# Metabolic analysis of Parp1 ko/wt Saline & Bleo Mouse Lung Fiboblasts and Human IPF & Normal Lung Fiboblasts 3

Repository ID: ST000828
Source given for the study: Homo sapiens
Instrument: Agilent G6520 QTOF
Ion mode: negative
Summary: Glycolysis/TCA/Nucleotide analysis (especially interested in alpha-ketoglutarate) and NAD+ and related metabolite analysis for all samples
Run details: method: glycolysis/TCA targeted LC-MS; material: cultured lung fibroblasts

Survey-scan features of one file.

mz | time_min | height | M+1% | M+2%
940.006 | 22.06 | 6.0e2 | - | -
516.019 | 22.08 | 1.4e3 | - | -
194.907 | 22.08 | 1.3e3 | - | -
234.918 | 22.08 | 1.1e3 | - | -
655.825 | 22.08 | 6.9e2 | - | -
235.176 | 22.09 | 6.6e2 | - | -
408.010 | 22.09 | 6.4e2 | - | -
545.942 | 22.11 | 1.6e3 | - | -
284.266 | 22.11 | 9.6e2 | - | -
121.030 | 22.11 | 7.4e2 | - | -
639.855 | 22.11 | 6.5e2 | - | -
427.021 | 22.14 | 1.6e3 | 27 | -
194.903 | 22.14 | 1.5e3 | - | -
155.946 | 22.14 | 1.1e3 | - | -
197.040 | 22.14 | 1.1e3 | - | -
388.940 | 22.14 | 9.1e2 | - | -
294.991 | 22.14 | 6.0e2 | - | -
547.942 | 22.16 | 9.0e2 | - | -
448.001 | 22.16 | 7.4e2 | - | -
1010.024 | 22.18 | 7.2e2 | - | -
263.053 | 22.18 | 6.1e2 | - | -
234.920 | 22.19 | 9.9e2 | - | -
330.919 | 22.21 | 1.3e3 | - | -
223.019 | 22.21 | 6.8e2 | - | -
1177.237 | 22.21 | 6.1e2 | - | -
882.023 | 22.23 | 6.4e2 | - | -
208.069 | 22.26 | 7.6e2 | - | -
274.050 | 22.28 | 7.7e2 | - | -
487.280 | 22.28 | 6.9e2 | - | -
209.933 | 22.29 | 9.0e2 | - | -
197.043 | 22.31 | 8.6e2 | - | -
152.938 | 22.31 | 6.1e2 | - | -
156.945 | 22.33 | 1.2e3 | - | -
270.929 | 22.34 | 8.9e2 | - | -
287.910 | 22.34 | 7.4e2 | - | -
487.284 | 22.34 | 6.7e2 | - | -
176.984 | 22.36 | 7.5e2 | - | -
338.986 | 22.38 | 1.1e3 | - | -
176.044 | 22.38 | 9.7e2 | - | -
1063.019 | 22.38 | 7.7e2 | - | -
248.041 | 22.39 | 1.1e3 | - | -
209.933 | 22.39 | 9.0e2 | - | -
305.021 | 22.39 | 6.1e2 | - | -
288.908 | 22.41 | 1.6e3 | - | -
959.984 | 22.41 | 1.5e3 | - | -
310.898 | 22.41 | 7.4e2 | - | -
229.008 | 22.41 | 7.1e2 | - | -
212.921 | 22.46 | 6.0e2 | - | -
248.972 | 22.48 | 1.3e3 | - | -
116.968 | 22.48 | 8.3e2 | - | -
248.885 | 22.48 | 6.8e2 | - | -
331.914 | 22.48 | 6.1e2 | - | -
325.018 | 22.49 | 8.5e2 | - | -
1005.966 | 22.49 | 7.3e2 | - | -
581.958 | 22.49 | 6.3e2 | - | -
256.233 | 22.51 | 9.2e2 | - | -
274.052 | 22.51 | 8.6e2 | - | -
270.881 | 22.51 | 6.9e2 | - | -
241.216 | 22.53 | 8.6e2 | - | -
259.922 | 22.54 | 8.9e2 | - | -
827.994 | 22.54 | 7.8e2 | - | -
310.902 | 22.54 | 7.5e2 | - | -
856.981 | 22.54 | 6.3e2 | - | -
1007.996 | 22.56 | 6.2e2 | - | -
130.086 | 22.58 | 6.3e2 | - | -
364.889 | 22.59 | 6.1e2 | - | -
171.136 | 22.59 | 5.9e2 | - | -
176.984 | 22.63 | 5.9e2 | - | -
143.106 | 22.64 | 6.8e2 | - | -
284.266 | 22.66 | 9.1e2 | - | -
487.288 | 22.66 | 7.5e2 | - | -
276.931 | 22.66 | 6.4e2 | - | -
940.007 | 22.66 | 5.9e2 | - | -
257.816 | 22.68 | 6.5e2 | - | -
246.889 | 22.69 | 1.2e3 | - | -
426.024 | 22.69 | 7.5e2 | - | -
982.292 | 22.71 | 1.1e3 | - | -
270.933 | 22.71 | 8.9e2 | - | -
332.915 | 22.73 | 1.0e3 | - | -
314.903 | 22.73 | 8.9e2 | - | -
257.820 | 22.73 | 7.4e2 | - | -
306.852 | 22.73 | 7.1e2 | - | -
261.058 | 22.74 | 1.3e3 | - | -
132.937 | 22.74 | 1.0e3 | - | -
209.932 | 22.78 | 9.8e2 | - | -
338.988 | 22.78 | 8.2e2 | - | -
248.883 | 22.78 | 6.4e2 | - | -
186.972 | 22.79 | 6.6e2 | - | -
108.901 | 22.79 | 6.2e2 | - | -
256.235 | 22.81 | 1.1e3 | - | -
1005.971 | 22.81 | 8.6e2 | - | -
194.905 | 22.83 | 1.1e3 | - | -
116.972 | 22.83 | 9.1e2 | - | -
209.936 | 22.84 | 1.1e3 | - | -
325.018 | 22.84 | 6.4e2 | - | -
94.981 | 22.86 | 7.5e2 | - | -
248.044 | 22.86 | 6.4e2 | - | -
331.912 | 22.86 | 6.4e2 | - | -
197.041 | 22.88 | 7.7e2 | - | -
543.960 | 22.89 | 1.0e3 | - | -
487.290 | 22.89 | 7.2e2 | - | -
543.953 | 22.91 | 1.2e3 | - | -
241.216 | 22.91 | 9.0e2 | - | -
306.853 | 22.93 | 6.4e2 | - | -
284.265 | 22.94 | 8.4e2 | - | -
270.934 | 22.96 | 9.3e2 | - | -
171.101 | 22.96 | 7.0e2 | - | -
192.959 | 22.98 | 8.6e2 | - | -
310.903 | 23.01 | 7.9e2 | - | -
156.992 | 23.03 | 6.3e2 | - | -
1007.999 | 23.04 | 6.6e2 | - | -
234.920 | 23.08 | 1.1e3 | - | -
128.034 | 23.08 | 1.0e3 | - | -
337.898 | 23.08 | 8.2e2 | - | -
857.975 | 23.09 | 1.2e3 | - | -
292.885 | 23.09 | 9.0e2 | - | -
338.994 | 23.09 | 8.5e2 | - | -
257.820 | 23.11 | 6.0e2 | - | -
856.973 | 23.13 | 8.0e2 | - | -
755.984 | 23.14 | 1.0e3 | - | -
281.247 | 23.16 | 6.4e2 | - | -
978.978 | 23.16 | 5.9e2 | - | -
256.234 | 23.18 | 1.1e3 | - | -
152.935 | 23.18 | 7.8e2 | - | -
329.921 | 23.18 | 7.4e2 | - | -
192.904 | 23.19 | 8.6e2 | - | -
230.916 | 23.19 | 8.0e2 | - | -
270.877 | 23.19 | 6.5e2 | - | -
276.929 | 23.19 | 6.0e2 | - | -
257.816 | 23.21 | 8.4e2 | - | -
248.041 | 23.23 | 8.5e2 | - | -
287.910 | 23.23 | 6.3e2 | - | -
194.905 | 23.24 | 8.5e2 | - | -
227.202 | 23.24 | 6.1e2 | - | -
257.926 | 23.28 | 1.2e3 | - | -
186.973 | 23.28 | 7.5e2 | - | -
171.138 | 23.28 | 6.8e2 | - | -
274.050 | 23.28 | 6.4e2 | - | -
233.923 | 23.29 | 1.4e3 | - | -
208.069 | 23.29 | 1.0e3 | - | -
176.044 | 23.29 | 9.8e2 | - | -
325.015 | 23.29 | 8.0e2 | - | -
259.920 | 23.31 | 1.0e3 | - | -
487.284 | 23.31 | 6.0e2 | - | -
248.884 | 23.33 | 8.1e2 | - | -
961.006 | 23.33 | 7.3e2 | - | -
223.019 | 23.33 | 6.6e2 | - | -
116.970 | 23.34 | 9.1e2 | - | -
311.908 | 23.34 | 7.7e2 | - | -
331.917 | 23.36 | 7.2e2 | - | -
364.887 | 23.36 | 6.1e2 | - | -
856.981 | 23.38 | 6.9e2 | - | -
152.937 | 23.38 | 6.5e2 | - | -
581.952 | 23.38 | 6.1e2 | - | -
261.056 | 23.41 | 1.6e3 | - | -
177.040 | 23.46 | 6.0e2 | - | -
156.944 | 23.49 | 1.0e3 | - | -
299.005 | 23.49 | 7.3e2 | - | -
313.905 | 23.49 | 6.5e2 | - | -
119.136 | 23.53 | 1.0e3 | - | -
156.987 | 23.53 | 7.1e2 | - | -
208.072 | 23.54 | 7.1e2 | - | -
284.265 | 23.56 | 7.4e2 | - | -
197.041 | 23.56 | 6.4e2 | - | -
338.985 | 23.59 | 6.7e2 | - | -
156.990 | 23.59 | 5.9e2 | - | -
176.044 | 23.61 | 1.2e3 | - | -
192.900 | 23.63 | 7.9e2 | - | -
263.049 | 23.63 | 7.7e2 | - | -
325.019 | 23.64 | 8.1e2 | - | -
234.918 | 23.69 | 1.1e3 | - | -
192.957 | 23.69 | 8.3e2 | - | -
270.878 | 23.69 | 8.3e2 | - | -
257.923 | 23.71 | 1.2e3 | - | -
263.054 | 23.71 | 7.0e2 | - | -
255.821 | 23.71 | 6.4e2 | - | -
194.905 | 23.73 | 9.6e2 | - | -
176.983 | 23.73 | 6.3e2 | - | -
176.046 | 23.74 | 9.7e2 | - | -
331.913 | 23.76 | 6.7e2 | - | -
1008.009 | 23.78 | 6.0e2 | - | -
332.913 | 23.79 | 1.2e3 | - | -
208.069 | 23.79 | 8.3e2 | - | -
325.012 | 23.79 | 6.3e2 | - | -
209.933 | 23.81 | 1.1e3 | - | -
335.899 | 23.86 | 7.3e2 | - | -
299.004 | 23.86 | 6.7e2 | - | -
306.074 | 23.88 | 1.0e3 | - | -
177.042 | 23.88 | 5.9e2 | - | -
605.996 | 23.89 | 1.6e3 | - | -
259.918 | 23.89 | 9.2e2 | - | -
116.970 | 23.89 | 8.1e2 | - | -
338.996 | 23.89 | 8.1e2 | - | -
227.201 | 23.89 | 7.1e2 | - | -
270.880 | 23.89 | 6.5e2 | - | -
121.031 | 23.89 | 6.1e2 | - | -
248.885 | 23.91 | 6.2e2 | - | -
270.934 | 23.93 | 7.9e2 | - | -
311.910 | 23.93 | 6.5e2 | - | -
257.821 | 23.93 | 6.0e2 | - | -
